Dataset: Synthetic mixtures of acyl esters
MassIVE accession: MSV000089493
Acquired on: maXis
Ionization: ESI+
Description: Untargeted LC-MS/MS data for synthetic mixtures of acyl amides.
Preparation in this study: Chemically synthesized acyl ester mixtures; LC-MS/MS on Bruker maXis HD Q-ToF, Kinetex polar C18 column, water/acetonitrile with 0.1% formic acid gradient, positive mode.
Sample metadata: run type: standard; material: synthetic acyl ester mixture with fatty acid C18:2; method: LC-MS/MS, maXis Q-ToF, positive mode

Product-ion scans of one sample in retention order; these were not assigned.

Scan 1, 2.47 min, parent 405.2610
ProductMz,rel. int.
152.062,4
153.068,7
215.024,5
228.094,3
229.100,4
233.037,12
249.111,9
251.048,8
327.079,100
328.082,22
405.261,7

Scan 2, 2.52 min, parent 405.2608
ProductMz,rel. int.
152.062,3
153.069,9
228.092,3
229.100,3
233.035,11
251.047,9
327.078,100
328.082,24
405.263,8

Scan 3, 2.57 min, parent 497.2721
ProductMz,rel. int.
151.109,9
153.089,10
237.146,15
251.126,33
251.165,19
269.137,58
270.140,14
291.194,10
339.220,20
340.225,13
349.150,14
357.235,28
365.156,10
365.193,51
366.193,14
367.158,8
375.240,10
383.204,68
384.209,15
421.236,12
423.248,10
497.273,100

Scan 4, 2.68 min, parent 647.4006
ProductMz,rel. int.
277.217,4
317.209,100
318.214,21
319.217,4
321.238,3
349.146,4
349.234,3
351.170,17
351.212,4
352.176,3
353.183,20
353.230,9
354.189,4
355.184,7
367.159,5

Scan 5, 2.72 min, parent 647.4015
ProductMz,rel. int.
317.209,100
318.212,21
319.216,3
321.238,3
351.170,13
351.215,3
353.183,17
353.227,8
354.186,3
355.184,5
367.156,3

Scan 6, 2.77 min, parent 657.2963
ProductMz,rel. int.
195.099,6
277.215,5
317.209,100
318.212,17
355.110,9
356.113,4
363.076,6
363.215,9
363.249,8
365.136,5
365.230,33
366.232,6

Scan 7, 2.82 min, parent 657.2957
ProductMz,rel. int.
195.097,10
277.217,5
317.209,100
318.212,17
319.220,5
321.241,25
355.109,16
355.183,4
356.113,11
363.076,21
363.215,4
363.251,9
364.081,3
365.137,3
365.231,47
366.232,5
411.324,3

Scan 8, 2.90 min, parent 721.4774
ProductMz,rel. int.
277.217,6
317.208,100
318.213,20
319.217,3
353.185,10
355.265,3
365.229,6
377.229,6
391.246,15
391.282,33
392.284,9
393.263,3
427.259,19
428.262,4
429.255,6

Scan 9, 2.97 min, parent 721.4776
ProductMz,rel. int.
277.216,4
317.208,100
318.212,18
391.281,23
392.283,5
427.259,13
428.261,3
429.257,4

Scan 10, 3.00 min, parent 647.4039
ProductMz,rel. int.
277.217,4
317.209,100
318.211,18
351.170,7
353.185,28
354.189,5
355.182,9

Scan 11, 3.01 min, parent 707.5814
ProductMz,rel. int.
149.132,11
231.211,6
241.197,8
249.221,6
259.205,7
265.251,9
277.217,100
278.220,21
283.262,9
295.183,6
295.228,9
313.193,78
314.198,12
315.191,24
316.195,6
317.209,15
331.203,13
351.178,6
353.183,7
371.293,13
377.264,10
379.248,14

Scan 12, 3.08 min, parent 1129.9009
ProductMz,rel. int.
149.132,3
323.273,5
341.284,13
342.286,3
359.294,100
360.298,25
361.300,3

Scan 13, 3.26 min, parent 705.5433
ProductMz,rel. int.
149.132,6
161.132,5
163.147,3
171.102,4
231.212,4
241.194,5
249.221,4
259.205,7
265.252,4
277.216,100
278.220,18
283.262,5
295.181,4
295.227,11
313.193,60
314.197,12
315.191,19
316.194,3
331.203,10
333.279,6
351.178,4
379.246,12

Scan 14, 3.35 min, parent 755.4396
ProductMz,rel. int.
195.098,4
277.213,8
315.188,3
317.206,16
335.207,9
351.170,88
352.173,15
353.174,24
354.177,4
355.263,5
373.271,5
389.264,6
391.282,100
392.286,18
393.263,4
405.260,7
423.274,5
423.305,4
427.258,55
428.262,17
429.257,19
611.414,5

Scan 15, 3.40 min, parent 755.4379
ProductMz,rel. int.
195.098,4
277.213,4
317.207,4
351.170,89
352.173,18
353.168,26
354.173,3
355.263,4
373.271,4
391.282,100
392.285,22
405.261,5
423.272,9
424.274,5
425.247,4
427.259,63
428.261,14
429.257,19
430.259,4

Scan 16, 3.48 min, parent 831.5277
ProductMz,rel. int.
277.216,3
373.271,4
391.282,97
392.285,21
427.259,100
428.262,23
429.257,29
430.260,5

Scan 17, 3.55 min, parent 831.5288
ProductMz,rel. int.
317.209,3
391.282,100
392.285,24
427.259,63
428.263,14
429.257,18

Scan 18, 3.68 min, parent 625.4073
ProductMz,rel. int.
475.991,4
477.989,5
540.005,10
558.015,3
622.029,100
623.031,24
625.407,6

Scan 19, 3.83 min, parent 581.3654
ProductMz,rel. int.
147.114,11
149.133,11
163.110,9
179.106,13
195.099,28
207.098,100
208.103,17
209.117,13
227.132,15
235.133,12
249.110,10
277.214,56
278.220,12
279.122,12
317.210,12
333.207,16
355.268,14
543.325,25
545.346,25
578.373,14
579.311,19
579.351,22

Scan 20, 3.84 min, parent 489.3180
ProductMz,rel. int.
147.081,3
147.114,7
149.095,3
151.110,6
155.106,5
159.116,3
161.130,4
179.105,4
195.098,7
199.147,4
209.127,6
211.092,10
211.148,3
277.218,16
291.194,4
309.206,4
317.209,5
331.187,5
355.265,4
411.326,9
487.361,100
489.323,34

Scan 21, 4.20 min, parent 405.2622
ProductMz,rel. int.
145.099,3
147.115,3
149.095,3
153.128,3
155.105,2
157.098,2
161.134,3
177.129,2
195.096,3
221.116,2
235.131,12
249.110,32
249.147,3
250.114,4
273.187,2
277.217,5
308.258,4
309.267,2
369.196,2
373.231,2
403.250,2
405.262,100

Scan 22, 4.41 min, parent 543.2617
ProductMz,rel. int.
147.116,4
149.133,8
151.112,5
155.106,11
163.111,4
173.118,5
195.099,100
196.103,8
259.206,4
277.216,42
278.219,7
299.198,19
317.209,36
318.213,6
391.282,18
431.278,4
471.308,79
472.313,21
473.321,7
505.349,40
506.355,12
507.287,7

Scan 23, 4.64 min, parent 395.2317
ProductMz,rel. int.
163.146,4
165.127,3
173.127,4
177.128,6
317.213,16
318.213,7
337.196,4
351.303,4
359.256,100
360.257,24
395.234,21

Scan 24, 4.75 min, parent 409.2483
ProductMz,rel. int.
147.115,3
149.133,6
159.119,3
163.114,3
195.136,3
197.116,5
209.114,4
221.169,3
231.208,3
259.208,4
277.216,12
350.304,6
371.258,4
373.272,100
374.276,20
375.277,4
406.307,3
407.320,4
409.243,13

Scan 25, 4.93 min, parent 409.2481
ProductMz,rel. int.
371.256,3
373.272,100
374.274,21
409.250,12

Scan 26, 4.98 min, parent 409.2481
ProductMz,rel. int.
277.214,5
373.272,100
374.275,24
409.250,11

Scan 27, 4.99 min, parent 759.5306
ProductMz,rel. int.
355.263,47
356.267,12
373.271,100
374.274,26
375.278,3
377.303,5
403.282,4
405.298,11
406.301,6
409.248,35
410.251,7
411.244,7

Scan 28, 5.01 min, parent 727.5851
ProductMz,rel. int.
373.272,100
374.275,36
375.279,5
377.303,20
378.306,3

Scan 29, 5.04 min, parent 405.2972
ProductMz,rel. int.
147.114,7
151.110,3
163.146,4
167.150,3
177.128,4
209.112,4
277.215,5
373.279,3
403.282,12
403.322,5
405.299,100

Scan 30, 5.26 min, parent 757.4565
ProductMz,rel. int.
245.153,3
277.215,5
337.252,5
355.263,100
356.266,23
357.272,3
373.272,24
374.276,5
375.284,3
407.232,9
408.234,3

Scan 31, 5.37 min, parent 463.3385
ProductMz,rel. int.
147.116,6
149.131,19
151.112,5
153.126,3
161.131,4
163.112,3
163.148,5
165.126,4
165.161,3
167.143,8
175.146,4
177.126,3
195.099,29
196.101,3
235.130,17
245.227,6
263.237,7
265.139,4
277.216,9
305.208,3
461.323,100
463.339,65

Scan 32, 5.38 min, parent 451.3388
ProductMz,rel. int.
147.115,9
149.097,5
149.131,15
153.126,48
154.128,7
161.133,6
163.148,7
167.104,10
167.146,5
171.136,12
177.087,9
193.121,5
195.097,15
195.176,5
223.095,6
247.246,7
251.161,6
265.254,18
277.218,6
448.351,5
449.325,100
451.338,30

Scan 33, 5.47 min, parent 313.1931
ProductMz,rel. int.
145.099,66
147.116,100
149.095,35
149.133,56
151.111,61
153.129,29
157.100,34
161.131,73
165.126,45
241.191,36
277.220,36
295.184,47
313.195,57

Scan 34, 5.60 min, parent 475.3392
ProductMz,rel. int.
235.129,8
261.145,100
262.149,12
277.217,3
305.130,3
317.208,5
338.342,15
339.345,4
361.194,6
473.327,9
475.340,74

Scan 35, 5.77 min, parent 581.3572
ProductMz,rel. int.
195.098,9
221.115,9
251.162,26
252.167,5
259.207,5
277.178,17
277.217,10
278.219,5
291.196,5
317.209,29
318.213,6
347.256,7
373.272,75
374.275,17
407.279,5
419.276,32
420.279,9
513.358,4
545.381,100
546.386,30
547.393,12
581.361,37

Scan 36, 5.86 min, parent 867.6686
ProductMz,rel. int.
171.115,7
175.147,7
195.096,11
223.133,7
251.163,13
259.206,10
275.203,15
277.215,73
278.218,14
291.195,7
293.213,18
327.173,10
355.267,15
357.280,7
445.329,44
446.329,13
447.345,100
448.345,19
449.322,7
463.338,39
464.342,13
465.355,13

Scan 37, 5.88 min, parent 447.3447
ProductMz,rel. int.
145.102,1
149.131,1
153.126,3
155.106,1
159.076,1
159.118,1
161.132,1
170.154,5
175.146,1
187.149,1
188.164,2
249.144,1
251.160,2
259.206,1
275.198,1
277.214,1
373.273,1
375.291,2
376.294,1
406.301,1
445.329,16
447.344,100

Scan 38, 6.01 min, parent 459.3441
ProductMz,rel. int.
149.133,11
151.113,5
175.111,5
175.148,5
177.163,6
189.163,6
205.155,6
225.043,10
259.209,5
277.213,12
299.062,7
317.203,8
445.368,9
457.348,35
459.344,100

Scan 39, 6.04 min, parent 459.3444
ProductMz,rel. int.
145.098,6
147.113,4
149.134,9
153.126,7
163.115,5
172.133,5
195.058,4
197.112,4
207.140,5
225.040,4
259.204,5
277.215,10
299.055,4
303.227,6
325.162,4
457.348,22
459.345,100

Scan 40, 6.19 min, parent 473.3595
ProductMz,rel. int.
146.100,4
149.056,3
151.109,4
155.104,5
161.127,3
165.125,4
171.116,3
175.148,6
189.112,5
209.079,4
209.115,3
211.133,5
217.117,3
241.197,4
259.201,4
277.212,4
303.229,10
317.208,49
318.211,10
471.336,5
473.357,100

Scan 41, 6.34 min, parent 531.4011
ProductMz,rel. int.
147.115,4
149.133,4
161.133,9
163.147,9
167.143,4
171.119,4
175.151,4
195.099,3
235.130,11
251.161,46
252.165,7
259.207,6
268.227,4
277.217,10
303.230,3
317.208,27
318.210,3
321.240,5
457.332,6
529.388,90
529.459,4
531.400,100

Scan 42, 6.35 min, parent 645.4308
ProductMz,rel. int.
147.116,6
149.131,6
161.130,9
189.163,4
245.226,5
251.125,29
252.128,5
259.205,7
275.201,6
277.216,35
278.220,7
279.232,6
313.192,6
365.195,22
366.195,4
417.298,20
531.365,34
532.369,14
571.433,5
643.459,5
643.562,10
645.435,100

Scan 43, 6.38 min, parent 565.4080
ProductMz,rel. int.
147.117,4
227.129,3
251.162,34
252.167,7
263.162,100
264.165,21
265.167,3
277.214,6
291.195,8
527.374,4
529.386,10
530.393,3
562.413,4
563.349,13
563.416,3

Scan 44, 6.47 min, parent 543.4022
ProductMz,rel. int.
147.115,1
149.131,2
157.123,2
163.146,1
167.142,1
209.115,1
211.132,1
219.212,1
237.221,1
242.212,1
255.232,2
263.237,1
265.143,5
266.145,1
275.200,2
277.216,3
317.209,26
318.213,5
417.296,3
525.465,1
541.392,1
543.403,100

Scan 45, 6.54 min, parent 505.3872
ProductMz,rel. int.
147.116,10
153.126,3
157.099,4
161.131,6
177.162,3
179.102,3
226.217,100
227.217,13
240.194,5
241.196,4
244.226,14
251.161,8
259.206,6
277.214,5
278.215,4
503.356,3
505.385,27

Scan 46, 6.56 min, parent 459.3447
ProductMz,rel. int.
145.097,2
177.162,2
179.105,3
195.098,5
225.042,2
255.121,2
359.027,2
457.352,19
459.345,100

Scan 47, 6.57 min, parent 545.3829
ProductMz,rel. int.
147.117,11
149.132,4
151.111,10
157.103,4
157.124,7
159.117,5
161.131,9
163.149,5
181.120,6
181.159,4
193.122,5
231.212,5
249.222,4
263.238,7
265.140,6
275.199,4
277.215,31
282.242,4
317.209,29
318.211,7
471.350,5
543.403,100

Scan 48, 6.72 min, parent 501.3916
ProductMz,rel. int.
145.103,6
149.131,5
153.127,5
155.105,6
156.109,5
157.101,4
161.129,4
165.057,4
175.147,6
189.165,5
221.151,4
224.200,9
239.164,4
241.198,5
259.197,6
277.214,12
303.226,6
313.192,7
499.371,9
501.384,100

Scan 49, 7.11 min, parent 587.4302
ProductMz,rel. int.
293.211,6
307.189,19
317.208,12
417.302,16
585.448,34
587.427,100

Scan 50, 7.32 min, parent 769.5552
ProductMz,rel. int.
277.214,5
333.281,3
413.264,2
767.613,2
769.560,100

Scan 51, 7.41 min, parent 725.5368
ProductMz,rel. int.
277.218,6
317.209,9
373.269,7
411.332,14
649.478,7
650.491,6
651.502,5
722.560,8
725.534,100

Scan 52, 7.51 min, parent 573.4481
ProductMz,rel. int.
147.116,32
149.098,13
149.133,15
151.111,35
161.130,52
165.126,14
177.127,18
177.162,28
195.134,15
195.176,14
259.203,21
263.237,18
275.200,14
277.217,68
291.233,18
293.208,100
294.210,17
295.228,13
301.210,13
317.208,13
571.418,14
571.469,42

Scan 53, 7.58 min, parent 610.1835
ProductMz,rel. int.
147.065,13
149.044,13
167.055,33
221.084,32
239.095,57
240.097,15
266.997,16
281.052,20
285.009,36
286.010,21
287.007,14
299.061,66
300.060,25
303.018,13
344.976,13
355.068,100
356.068,43
357.070,25
400.984,22
415.035,16
418.994,19
419.993,16

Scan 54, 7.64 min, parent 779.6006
ProductMz,rel. int.
277.213,3
422.256,5
503.319,3
779.600,100

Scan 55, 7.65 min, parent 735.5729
ProductMz,rel. int.
277.215,17
333.278,8
733.555,4
735.572,100

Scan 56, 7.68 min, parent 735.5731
ProductMz,rel. int.
277.220,2
333.281,3
735.574,100

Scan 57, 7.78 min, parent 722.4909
ProductMz,rel. int.
148.923,7
383.153,5
439.201,12
495.265,100
496.268,30
497.270,5
551.326,95
552.325,38
553.341,7
607.390,61
608.389,33
609.405,6
663.454,61
664.458,23
665.457,9
685.431,10

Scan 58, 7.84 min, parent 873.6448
ProductMz,rel. int.
873.645,100

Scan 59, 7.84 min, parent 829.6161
ProductMz,rel. int.
829.618,100

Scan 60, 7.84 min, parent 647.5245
ProductMz,rel. int.
645.541,3
647.521,100

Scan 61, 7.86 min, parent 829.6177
ProductMz,rel. int.
795.592,1
829.618,100

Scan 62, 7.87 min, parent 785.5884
ProductMz,rel. int.
277.219,1
785.592,100

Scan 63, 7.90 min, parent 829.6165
ProductMz,rel. int.
829.618,100
